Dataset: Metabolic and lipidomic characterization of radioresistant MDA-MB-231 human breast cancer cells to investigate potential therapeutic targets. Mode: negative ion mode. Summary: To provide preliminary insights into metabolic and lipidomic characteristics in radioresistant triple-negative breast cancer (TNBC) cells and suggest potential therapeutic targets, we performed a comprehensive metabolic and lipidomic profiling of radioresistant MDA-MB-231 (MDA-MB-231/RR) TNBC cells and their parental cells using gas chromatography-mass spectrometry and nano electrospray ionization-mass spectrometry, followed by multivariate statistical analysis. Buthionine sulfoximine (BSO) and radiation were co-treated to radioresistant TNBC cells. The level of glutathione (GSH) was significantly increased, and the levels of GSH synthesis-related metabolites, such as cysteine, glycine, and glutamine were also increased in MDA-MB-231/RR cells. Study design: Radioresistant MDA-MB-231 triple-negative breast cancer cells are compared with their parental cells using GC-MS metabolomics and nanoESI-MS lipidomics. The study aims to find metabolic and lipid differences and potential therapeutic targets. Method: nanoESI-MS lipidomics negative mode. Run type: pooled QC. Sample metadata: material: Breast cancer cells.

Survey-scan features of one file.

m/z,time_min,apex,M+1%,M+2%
552.1,0.01,4.7e3,-,-
607.9,0.02,6.8e3,-,-
558.2,0.02,5.3e3,-,-
644.2,0.02,3.4e3,-,-
632.4,0.02,4.4e3,-,-
865.5,0.02,3.4e3,-,-
539.6,0.02,3.5e3,-,-
1053.7,0.03,3.1e3,-,-
1055.2,0.03,2.9e3,-,-
1084.2,0.03,2.9e3,-,-
558.0,0.03,5.5e3,-,-
1062.5,0.03,4.2e3,-,-
762.7,0.03,3.7e3,-,-
1088.5,0.03,3.3e3,-,-
1082.9,0.03,3.1e3,-,-
634.4,0.03,3.0e3,-,-
716.7,0.03,2.9e3,-,-
846.5,0.03,3.0e3,-,-
808.6,0.03,7.2e3,75,-
772.6,0.03,2.8e3,-,-
582.1,0.04,6.0e3,-,-
761.6,0.04,5.9e3,-,-
596.9,0.04,3.6e3,-,-
596.3,0.04,7.5e3,-,-
816.5,0.04,3.4e3,79,-
1110.5,0.04,3.1e3,-,-
568.4,0.04,5.6e3,-,-
1066.5,0.04,5.0e3,-,-
819.4,0.04,5.0e3,-,-
790.8,0.04,4.5e3,-,-
1096.7,0.04,2.9e3,-,-
612.9,0.04,5.2e3,-,-
835.5,0.04,5.0e3,-,-
636.2,0.04,3.2e3,-,-
811.2,0.04,3.2e3,-,-
1090.3,0.04,2.9e3,64,-
606.7,0.04,5.3e3,-,-
864.0,0.04,4.7e3,-,-
834.6,0.04,4.4e3,-,-
1014.7,0.04,4.0e3,-,-
